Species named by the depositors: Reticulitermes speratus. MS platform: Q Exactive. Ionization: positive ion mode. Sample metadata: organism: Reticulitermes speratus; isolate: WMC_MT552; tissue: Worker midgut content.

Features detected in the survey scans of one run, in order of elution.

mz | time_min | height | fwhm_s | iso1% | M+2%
767.659 | 40.88 | 2.6e4 | 22 | - | -
339.289 | 40.88 | 2.3e4 | 10 | - | -
675.533 | 40.91 | 1.1e5 | 14 | 42 | 17
659.559 | 40.91 | 5.9e4 | 12 | 39 | -
789.544 | 40.91 | 3.6e4 | 9 | - | -
544.509 | 40.91 | 2.6e4 | 11 | - | -
828.792 | 40.91 | 2.5e4 | 7 | - | -
887.671 | 40.91 | 2.2e4 | 27 | - | -
806.688 | 40.94 | 1.2e5 | 32 | 64 | -
620.475 | 40.94 | 1.2e5 | 11 | 46 | -
641.404 | 40.94 | 5.9e4 | 9 | 41 | -
641.506 | 40.94 | 3.7e4 | 8 | - | -
828.620 | 40.94 | 3.5e4 | 22 | - | -
625.430 | 40.94 | 3.5e4 | 9 | - | -
866.743 | 40.94 | 2.8e4 | 30 | 71 | -
336.008 | 40.94 | 2.2e4 | 14 | - | -
752.640 | 41.01 | 2.9e4 | 8 | - | -
913.690 | 41.01 | 2.6e4 | 22 | - | -
853.632 | 41.04 | 9.5e4 | 26 | 56 | -
914.693 | 41.04 | 2.7e4 | 16 | - | -
837.659 | 41.06 | 4.4e4 | 22 | 59 | -
892.761 | 41.06 | 4.1e4 | 20 | 53 | -
765.522 | 41.08 | 4.7e4 | 8 | 48 | -
395.071 | 41.08 | 2.2e4 | 99 | - | -
917.643 | 41.11 | 6.0e4 | 9 | 74 | -
901.669 | 41.11 | 2.5e4 | 7 | - | -
980.279 | 41.14 | 1.2e5 | 11 | 95 | 87
369.351 | 41.14 | 2.8e4 | 10 | - | -
624.630 | 41.14 | 2.4e4 | 8 | - | -
577.460 | 41.14 | 2.1e4 | 12 | - | -
692.620 | 41.19 | 8.1e4 | 12 | 42 | -
713.549 | 41.19 | 4.5e4 | 12 | 66 | -
828.725 | 41.19 | 3.9e4 | 25 | - | -
337.196 | 41.19 | 2.3e4 | 176 | - | -
654.604 | 41.22 | 7.5e4 | 10 | 53 | -
800.698 | 41.22 | 3.0e4 | 29 | - | -
697.575 | 41.22 | 2.4e4 | 6 | - | -
676.662 | 41.22 | 2.3e4 | 17 | - | -
659.559 | 41.22 | 2.3e4 | 7 | - | -
675.533 | 41.25 | 4.7e4 | 12 | 50 | -
323.957 | 41.25 | 2.7e4 | 190 | - | -
798.638 | 41.27 | 5.2e4 | 12 | - | -
831.669 | 41.27 | 3.6e4 | 28 | - | -
668.655 | 41.27 | 3.2e4 | 12 | - | -
826.714 | 41.31 | 1.3e5 | 29 | 59 | -
847.643 | 41.31 | 8.8e4 | 28 | 53 | -
773.627 | 41.31 | 5.2e4 | 25 | 59 | -
626.572 | 41.31 | 4.7e4 | 8 | - | -
647.501 | 41.31 | 4.1e4 | 10 | - | -
345.939 | 41.31 | 2.8e4 | 34 | - | -
789.601 | 41.36 | 1.2e5 | 23 | 49 | 24
859.700 | 41.36 | 4.1e4 | 19 | - | -
832.671 | 41.36 | 2.4e4 | 13 | - | -
311.110 | 41.36 | 2.2e4 | 136 | - | -
812.698 | 41.38 | 4.0e4 | 17 | - | -
656.583 | 41.38 | 2.9e4 | 20 | - | -
657.586 | 41.38 | 2.2e4 | 10 | - | -
593.493 | 41.42 | 3.4e4 | 15 | - | -
778.656 | 41.42 | 3.1e4 | 33 | - | -
875.675 | 41.44 | 8.3e4 | 22 | 63 | 36
836.734 | 41.44 | 3.4e4 | 20 | 68 | -
698.666 | 41.44 | 2.6e4 | 13 | - | -
822.713 | 41.44 | 2.5e4 | 42 | - | -
357.236 | 41.44 | 2.2e4 | 17 | - | -
304.272 | 41.44 | 2.2e4 | 73 | - | -
854.745 | 41.47 | 1.3e5 | 19 | 58 | 18
860.703 | 41.47 | 2.7e4 | 17 | - | -
288.218 | 41.47 | 2.3e4 | 17 | - | -
813.701 | 41.50 | 2.7e4 | 26 | - | -
493.389 | 41.50 | 2.5e4 | 15 | - | -
1032.793 | 41.50 | 2.3e4 | 23 | 98 | -
476.307 | 41.53 | 2.2e4 | 134 | - | -
824.654 | 41.56 | 5.6e4 | 13 | 82 | -
581.493 | 41.56 | 5.0e4 | 18 | 40 | -
631.509 | 41.56 | 3.4e4 | 10 | 64 | -
304.192 | 41.56 | 2.3e4 | 43 | - | -
680.619 | 41.62 | 7.4e4 | 10 | 57 | -
708.614 | 41.62 | 5.6e4 | 11 | 57 | -
252.882 | 41.62 | 4.5e4 | 378 | - | -
701.548 | 41.62 | 4.3e4 | 8 | - | -
616.534 | 41.62 | 3.9e4 | 8 | - | -
729.543 | 41.62 | 2.3e4 | 11 | - | -
685.574 | 41.62 | 2.2e4 | 8 | - | -
681.254 | 41.62 | 2.2e4 | 58 | - | -
682.599 | 41.64 | 9.9e4 | 11 | 64 | -
607.509 | 41.64 | 4.7e4 | 19 | 59 | -
703.527 | 41.64 | 3.5e4 | 8 | - | -
645.465 | 41.64 | 2.3e4 | 13 | - | -
629.490 | 41.66 | 2.7e4 | 15 | - | -
533.843 | 41.66 | 2.3e4 | 65 | - | -
423.777 | 41.71 | 2.3e4 | 103 | - | -
820.703 | 41.74 | 1.3e5 | 30 | 49 | -
367.336 | 41.74 | 6.1e4 | 10 | - | -
619.449 | 41.74 | 5.4e4 | 10 | 43 | -
603.475 | 41.74 | 4.2e4 | 10 | - | -
782.687 | 41.74 | 3.1e4 | 23 | - | -
783.691 | 41.74 | 3.0e4 | 16 | - | -
734.630 | 41.74 | 2.3e4 | 15 | - | -
841.632 | 41.77 | 5.7e4 | 28 | 63 | -
814.670 | 41.77 | 3.7e4 | 12 | 51 | -
804.671 | 41.77 | 2.9e4 | 23 | 82 | -
808.703 | 41.83 | 7.5e4 | 20 | 59 | -
663.533 | 41.85 | 1.1e5 | 10 | 51 | -
647.560 | 41.85 | 5.5e4 | 10 | 50 | -
829.632 | 41.85 | 3.1e4 | 23 | 54 | -
607.565 | 41.85 | 2.9e4 | 8 | - | -
609.389 | 41.85 | 2.3e4 | 86 | - | -
765.544 | 41.88 | 7.7e4 | 8 | 44 | -
862.750 | 41.88 | 6.2e4 | 14 | 80 | -
626.609 | 41.88 | 4.2e4 | 7 | - | -
883.679 | 41.88 | 3.3e4 | 10 | 48 | -
647.536 | 41.91 | 2.9e4 | 17 | 66 | -
609.581 | 41.91 | 2.2e4 | 7 | - | -
673.575 | 41.97 | 5.8e4 | 8 | - | -
689.548 | 41.99 | 1.2e5 | 8 | 40 | -
1054.299 | 42.02 | 1.1e5 | 8 | 86 | 99
441.888 | 42.02 | 2.5e4 | 23 | - | -
767.558 | 42.05 | 3.5e4 | 10 | - | -
304.266 | 42.09 | 5.8e4 | 150 | - | -
746.630 | 42.11 | 5.5e4 | 12 | 52 | -
712.683 | 42.13 | 3.1e4 | 11 | - | -
834.719 | 42.16 | 4.7e4 | 30 | - | -
814.677 | 42.18 | 2.3e4 | 31 | 42 | -
533.341 | 42.22 | 4.9e4 | 6 | - | -
684.614 | 42.24 | 3.7e4 | 15 | 37 | -
617.490 | 42.27 | 3.5e4 | 8 | 35 | -
835.723 | 42.27 | 3.3e4 | 33 | - | -
853.697 | 42.27 | 2.9e4 | 10 | - | -
792.672 | 42.27 | 2.6e4 | 16 | - | -
855.648 | 42.27 | 2.3e4 | 25 | - | -
688.639 | 42.29 | 1.2e5 | 12 | - | -
666.604 | 42.29 | 8.9e4 | 10 | 45 | -
689.643 | 42.29 | 8.6e4 | 10 | 23 | -
595.509 | 42.29 | 7.6e4 | 14 | 51 | -
687.533 | 42.32 | 3.3e4 | 7 | - | -
645.465 | 42.32 | 2.8e4 | 13 | - | -
629.491 | 42.32 | 2.4e4 | 14 | - | -
873.622 | 42.32 | 2.3e4 | 10 | - | -
888.766 | 42.35 | 9.0e4 | 7 | 65 | 15
583.509 | 42.35 | 5.4e4 | 10 | 31 | -
633.465 | 42.35 | 4.4e4 | 14 | - | -
607.509 | 42.35 | 4.2e4 | 13 | 33 | -
722.630 | 42.35 | 2.8e4 | 27 | 48 | -
648.536 | 42.35 | 2.7e4 | 15 | - | -
896.822 | 42.35 | 2.4e4 | 10 | - | -
624.535 | 42.35 | 2.4e4 | 14 | - | -
876.765 | 42.35 | 2.3e4 | 10 | - | -
773.649 | 42.35 | 2.1e4 | 20 | - | -
840.730 | 42.38 | 3.3e4 | 9 | - | -
914.783 | 42.38 | 3.0e4 | 14 | - | -
304.272 | 42.41 | 2.3e4 | 20 | - | -
699.596 | 42.44 | 1.2e5 | 10 | 47 | -
737.551 | 42.44 | 3.7e4 | 7 | - | -
711.633 | 42.44 | 3.5e4 | 28 | - | -
801.601 | 42.47 | 3.6e4 | 14 | 55 | -
944.740 | 42.47 | 2.3e4 | 8 | - | -
798.661 | 42.50 | 7.1e4 | 9 | 71 | -
866.745 | 42.52 | 3.1e4 | 11 | 79 | -
760.645 | 42.55 | 4.7e4 | 16 | - | -
732.617 | 42.55 | 4.5e4 | 10 | 39 | -
819.591 | 42.55 | 3.2e4 | 11 | - | -
753.547 | 42.55 | 3.1e4 | 6 | - | -
781.574 | 42.55 | 2.5e4 | 11 | - | -
852.693 | 42.60 | 4.1e4 | 9 | 53 | -
748.645 | 42.60 | 2.8e4 | 24 | 65 | -
900.765 | 42.60 | 2.5e4 | 24 | - | -
304.263 | 42.63 | 3.2e4 | 25 | - | -
970.757 | 42.63 | 2.6e4 | 9 | - | -
796.704 | 42.65 | 7.1e4 | 22 | 64 | -
621.464 | 42.65 | 3.0e4 | 22 | - | -
446.292 | 42.65 | 2.2e4 | 158 | - | -
710.630 | 42.67 | 5.2e4 | 28 | - | -
696.687 | 42.67 | 4.2e4 | 13 | - | -
840.692 | 42.67 | 3.5e4 | 20 | 79 | -
817.632 | 42.67 | 3.4e4 | 26 | 59 | -
887.638 | 42.67 | 2.9e4 | 45 | - | -
731.559 | 42.67 | 2.2e4 | 24 | - | -
605.491 | 42.70 | 3.2e4 | 14 | - | -
395.142 | 42.70 | 2.2e4 | 28 | - | -
290.912 | 42.73 | 2.9e4 | 21 | - | -
885.696 | 42.73 | 2.8e4 | 8 | - | -
864.766 | 42.76 | 6.2e4 | 12 | 47 | -
827.616 | 42.76 | 4.6e4 | 13 | 46 | -
369.352 | 42.76 | 3.7e4 | 14 | - | -
843.648 | 42.76 | 2.5e4 | 25 | - | -
736.646 | 42.82 | 1.0e5 | 19 | 44 | 16
1128.318 | 42.82 | 8.3e4 | 10 | 97 | 92
822.719 | 42.82 | 7.3e4 | 19 | 48 | -
895.736 | 42.82 | 5.8e4 | 8 | 43 | -
757.575 | 42.82 | 3.8e4 | 23 | 57 | -
428.382 | 42.82 | 2.2e4 | 85 | - | -
911.711 | 42.84 | 9.7e4 | 9 | 64 | 26
786.660 | 42.84 | 3.6e4 | 18 | 51 | -
272.186 | 42.84 | 2.1e4 | 47 | - | -
994.332 | 42.87 | 1.0e5 | 8 | 96 | 86
853.632 | 42.87 | 6.1e4 | 11 | - | -
837.658 | 42.87 | 2.7e4 | 8 | - | -
794.688 | 42.89 | 3.8e4 | 19 | 60 | -
996.772 | 42.89 | 2.8e4 | 25 | - | -
866.709 | 42.92 | 5.3e4 | 31 | - | -
997.775 | 42.92 | 3.1e4 | 30 | - | -
812.676 | 42.95 | 5.1e4 | 8 | - | -
786.600 | 42.95 | 4.4e4 | 14 | - | -
643.506 | 42.98 | 2.7e4 | 15 | - | -
660.484 | 42.98 | 2.3e4 | 11 | - | -
621.524 | 43.01 | 5.8e4 | 13 | 53 | -
304.266 | 43.01 | 5.7e4 | 27 | - | -
659.480 | 43.01 | 2.7e4 | 21 | - | -
304.272 | 43.01 | 2.2e4 | 21 | - | -
867.711 | 43.03 | 2.8e4 | 35 | - | -
366.866 | 43.07 | 2.2e4 | 34 | - | -
724.646 | 43.09 | 4.9e4 | 18 | 47 | -
262.165 | 43.09 | 2.4e4 | 256 | - | -
609.389 | 43.09 | 2.2e4 | 80 | - | -
383.331 | 43.14 | 3.3e4 | 16 | - | -
310.977 | 43.14 | 3.0e4 | 251 | - | -
671.480 | 43.16 | 2.2e4 | 12 | - | -
783.590 | 43.18 | 3.4e4 | 35 | 66 | -
633.524 | 43.18 | 2.7e4 | 23 | - | -
633.958 | 43.18 | 2.2e4 | 101 | - | -
762.662 | 43.21 | 8.2e4 | 32 | - | -
890.782 | 43.21 | 7.7e4 | 14 | - | -
610.528 | 43.21 | 4.7e4 | 18 | - | -
688.639 | 43.21 | 3.7e4 | 8 | - | -
833.583 | 43.24 | 3.9e4 | 7 | 61 | -
916.570 | 43.24 | 2.2e4 | 92 | - | -
609.525 | 43.30 | 9.5e4 | 16 | - | -
916.799 | 43.30 | 9.4e4 | 12 | 79 | -
647.480 | 43.30 | 8.6e4 | 16 | 62 | -
631.506 | 43.30 | 7.1e4 | 13 | 45 | -
772.646 | 43.30 | 6.2e4 | 8 | 41 | -
585.525 | 43.30 | 4.7e4 | 8 | 36 | -
937.727 | 43.30 | 4.4e4 | 13 | - | -
763.664 | 43.30 | 4.4e4 | 22 | - | -
612.593 | 43.30 | 3.2e4 | 7 | - | -
367.336 | 43.32 | 5.8e4 | 14 | - | -
858.718 | 43.32 | 4.3e4 | 21 | 67 | -
892.723 | 43.32 | 3.6e4 | 19 | 76 | -
820.703 | 43.32 | 3.5e4 | 12 | - | -
659.271 | 43.35 | 2.6e4 | 149 | - | -
972.771 | 43.38 | 2.1e4 | 9 | - | -
740.713 | 43.40 | 4.0e4 | 8 | 41 | -
779.616 | 43.40 | 2.3e4 | 8 | - | -
880.724 | 43.40 | 2.1e4 | 28 | - | -
795.590 | 43.43 | 1.0e5 | 9 | 50 | -
998.788 | 43.43 | 6.6e4 | 8 | 70 | -
304.234 | 43.43 | 4.2e4 | 208 | - | -
1019.717 | 43.43 | 4.0e4 | 6 | - | -
863.637 | 43.43 | 2.8e4 | 16 | - | -
842.708 | 43.48 | 5.6e4 | 14 | 60 | -
805.632 | 43.48 | 2.8e4 | 8 | - | -
821.607 | 43.51 | 9.9e4 | 10 | 60 | -
379.249 | 43.51 | 2.5e4 | 90 | - | -
889.654 | 43.54 | 9.8e4 | 10 | 53 | -
304.192 | 43.54 | 3.1e4 | 40 | - | -
515.179 | 43.54 | 2.6e4 | 53 | - | -
307.256 | 43.54 | 2.2e4 | 34 | - | -
873.679 | 43.54 | 2.2e4 | 9 | - | -
1202.336 | 43.56 | 5.2e4 | 12 | 111 | 103
870.730 | 43.56 | 3.8e4 | 12 | - | -
733.575 | 43.56 | 3.3e4 | 7 | - | -
712.645 | 43.59 | 5.6e4 | 12 | 53 | -
304.303 | 43.59 | 2.2e4 | 20 | - | -
305.000 | 43.63 | 2.1e4 | 87 | - | -
771.590 | 43.66 | 1.0e5 | 12 | 51 | -
265.132 | 43.66 | 9.6e4 | 800 | 18 | -
304.266 | 43.66 | 6.0e4 | 43 | - | -
972.772 | 43.66 | 4.1e4 | 10 | 68 | -
755.616 | 43.66 | 3.2e4 | 10 | - | -
287.089 | 43.66 | 2.2e4 | 42 | - | -
832.703 | 43.68 | 8.0e4 | 10 | 46 | -
1068.351 | 43.68 | 5.9e4 | 8 | 103 | 107
743.617 | 43.68 | 4.0e4 | 19 | 67 | -
998.788 | 43.71 | 1.2e5 | 8 | 61 | 21
759.591 | 43.71 | 1.2e5 | 12 | 50 | 23
903.664 | 43.71 | 5.2e4 | 8 | 81 | -
813.658 | 43.71 | 3.1e4 | 12 | - | -
829.632 | 43.73 | 1.1e5 | 10 | 52 | 25
882.735 | 43.73 | 1.0e5 | 10 | 75 | -
1019.717 | 43.73 | 6.0e4 | 10 | 67 | -
798.610 | 43.73 | 3.4e4 | 19 | 50 | -
334.882 | 43.73 | 2.4e4 | 43 | - | -
647.539 | 43.73 | 2.2e4 | 7 | - | -
790.590 | 43.73 | 2.2e4 | 136 | - | -
446.007 | 43.73 | 2.1e4 | 83 | - | -
843.712 | 43.77 | 2.7e4 | 7 | - | -
375.007 | 43.80 | 2.2e4 | 20 | - | -
788.677 | 43.82 | 9.5e4 | 33 | 59 | -
839.674 | 43.82 | 5.6e4 | 9 | 45 | -
661.496 | 43.82 | 5.1e4 | 14 | - | -
809.606 | 43.82 | 4.7e4 | 28 | 56 | -
645.522 | 43.82 | 3.3e4 | 18 | 64 | -
856.724 | 43.82 | 2.5e4 | 40 | - | -
953.276 | 43.82 | 2.3e4 | 7 | - | -
704.655 | 43.82 | 2.1e4 | 7 | - | -
623.540 | 43.85 | 1.0e5 | 14 | 50 | -
889.654 | 43.85 | 8.3e4 | 11 | 62 | -
777.680 | 43.85 | 7.2e4 | 19 | - | -
781.632 | 43.85 | 2.6e4 | 15 | - | -
611.540 | 43.88 | 6.7e4 | 17 | 45 | -
797.606 | 43.88 | 5.7e4 | 21 | - | -
680.692 | 43.88 | 2.9e4 | 9 | - | -
873.679 | 43.88 | 2.2e4 | 9 | - | -
894.740 | 43.92 | 1.2e5 | 29 | 75 | -
826.693 | 43.92 | 4.4e4 | 18 | 43 | -
899.696 | 43.92 | 2.4e4 | 21 | - | -
662.499 | 43.92 | 2.2e4 | 16 | - | -
915.670 | 43.95 | 7.1e4 | 28 | 64 | -
835.622 | 43.95 | 6.8e4 | 11 | 59 | -
724.718 | 43.98 | 4.2e4 | 9 | 74 | -
626.609 | 43.98 | 3.9e4 | 7 | - | -
726.662 | 43.98 | 3.2e4 | 13 | - | -
840.709 | 43.98 | 3.1e4 | 15 | - | -
807.648 | 44.01 | 5.0e4 | 11 | - | -
881.663 | 44.01 | 4.0e4 | 12 | 56 | -
1019.719 | 44.01 | 3.9e4 | 7 | - | -
999.791 | 44.01 | 3.0e4 | 7 | - | -
403.002 | 44.01 | 2.7e4 | 43 | - | -
884.735 | 44.04 | 1.0e5 | 10 | 57 | 20
846.720 | 44.04 | 3.4e4 | 14 | 47 | -
769.632 | 44.07 | 7.3e4 | 17 | 55 | -
773.606 | 44.07 | 6.1e4 | 26 | 57 | -
822.719 | 44.07 | 4.5e4 | 22 | 73 | -
447.347 | 44.07 | 2.3e4 | 28 | - | -
304.309 | 44.07 | 2.2e4 | 13 | - | -
304.266 | 44.13 | 6.4e4 | 118 | - | -
756.703 | 44.17 | 6.6e4 | 15 | 55 | -
633.522 | 44.17 | 3.9e4 | 27 | 35 | -
649.496 | 44.17 | 3.4e4 | 20 | - | -
796.651 | 44.17 | 2.8e4 | 10 | - | -
941.685 | 44.17 | 2.8e4 | 22 | 95 | -
967.700 | 44.17 | 2.6e4 | 30 | - | -
344.034 | 44.17 | 2.1e4 | 157 | - | -
882.740 | 44.21 | 6.5e4 | 13 | - | -
369.351 | 44.21 | 5.1e4 | 13 | 29 | -
921.759 | 44.21 | 4.0e4 | 38 | - | -
1279.352 | 44.21 | 2.8e4 | 7 | - | -
890.588 | 44.21 | 2.6e4 | 14 | - | -
1277.355 | 44.24 | 4.1e4 | 7 | - | -
334.882 | 44.24 | 2.4e4 | 89 | - | -
304.303 | 44.26 | 2.5e4 | 65 | - | -
947.775 | 44.29 | 3.8e4 | 28 | - | -
597.804 | 44.29 | 2.2e4 | 20 | - | -
920.756 | 44.31 | 4.9e4 | 38 | - | -
304.234 | 44.31 | 3.2e4 | 15 | - | -
858.718 | 44.31 | 2.4e4 | 12 | - | -
1144.368 | 44.34 | 2.7e4 | 7 | - | -
848.734 | 44.37 | 3.8e4 | 20 | 51 | -
795.648 | 44.40 | 5.0e4 | 13 | - | -
828.708 | 44.40 | 4.5e4 | 10 | 54 | -
946.772 | 44.40 | 4.2e4 | 30 | - | -
849.636 | 44.40 | 2.7e4 | 11 | 51 | -
811.622 | 44.43 | 1.3e5 | 32 | 50 | -
423.777 | 44.45 | 2.4e4 | 7 | - | -
886.751 | 44.49 | 6.3e4 | 12 | - | -
908.756 | 44.52 | 3.2e4 | 34 | - | -
342.962 | 44.55 | 2.2e4 | 18 | - | -
740.677 | 44.57 | 1.2e5 | 9 | - | -
738.734 | 44.57 | 3.4e4 | 8 | - | -
837.638 | 44.61 | 9.9e4 | 27 | 64 | -
360.991 | 44.61 | 5.0e4 | 58 | - | -
821.664 | 44.61 | 2.8e4 | 26 | 80 | -
379.249 | 44.61 | 2.6e4 | 39 | - | -
625.556 | 44.61 | 2.4e4 | 14 | - | -
870.740 | 44.63 | 7.1e4 | 10 | 59 | -
574.903 | 44.63 | 5.3e4 | 54 | - | -
891.670 | 44.63 | 3.0e4 | 14 | - | -
304.191 | 44.63 | 2.6e4 | 113 | - | -
802.693 | 44.66 | 3.9e4 | 12 | 68 | -
304.263 | 44.66 | 3.8e4 | 20 | - | -
902.715 | 44.66 | 3.3e4 | 27 | - | -
569.906 | 44.66 | 2.2e4 | 10 | - | -
1027.294 | 44.69 | 2.5e4 | 6 | - | -
842.724 | 44.74 | 1.3e5 | 22 | 62 | -
863.654 | 44.77 | 5.6e4 | 19 | 79 | -
847.679 | 44.77 | 2.5e4 | 15 | - | -
740.677 | 44.80 | 1.2e5 | 11 | 56 | 16
830.724 | 44.80 | 7.4e4 | 37 | 59 | -
761.607 | 44.80 | 4.6e4 | 11 | 72 | -
613.556 | 44.80 | 4.1e4 | 13 | 47 | -
476.306 | 44.80 | 2.2e4 | 16 | - | -
783.648 | 44.83 | 1.1e5 | 10 | 61 | -
857.664 | 44.83 | 3.5e4 | 16 | 70 | 34
1353.370 | 44.83 | 3.3e4 | 8 | - | -
856.741 | 44.87 | 7.3e4 | 12 | 64 | -
883.679 | 44.87 | 6.6e4 | 12 | 69 | -
640.624 | 44.87 | 5.0e4 | 12 | 57 | -
332.279 | 44.87 | 2.6e4 | 235 | - | -
894.755 | 44.90 | 9.2e4 | 12 | 68 | -
285.969 | 44.90 | 4.4e4 | 27 | - | -
915.685 | 44.90 | 3.9e4 | 8 | 54 | -
898.762 | 44.93 | 6.9e4 | 10 | 36 | -
481.937 | 44.93 | 2.5e4 | 107 | - | -
901.712 | 44.97 | 5.3e4 | 24 | - | -
360.078 | 44.97 | 2.3e4 | 49 | - | -
927.728 | 45.00 | 3.7e4 | 36 | - | -
943.701 | 45.03 | 1.2e5 | 32 | 70 | 30
833.540 | 45.03 | 3.5e4 | 10 | - | -
885.674 | 45.07 | 1.1e5 | 12 | 55 | 20
812.611 | 45.07 | 1.0e5 | 11 | - | -
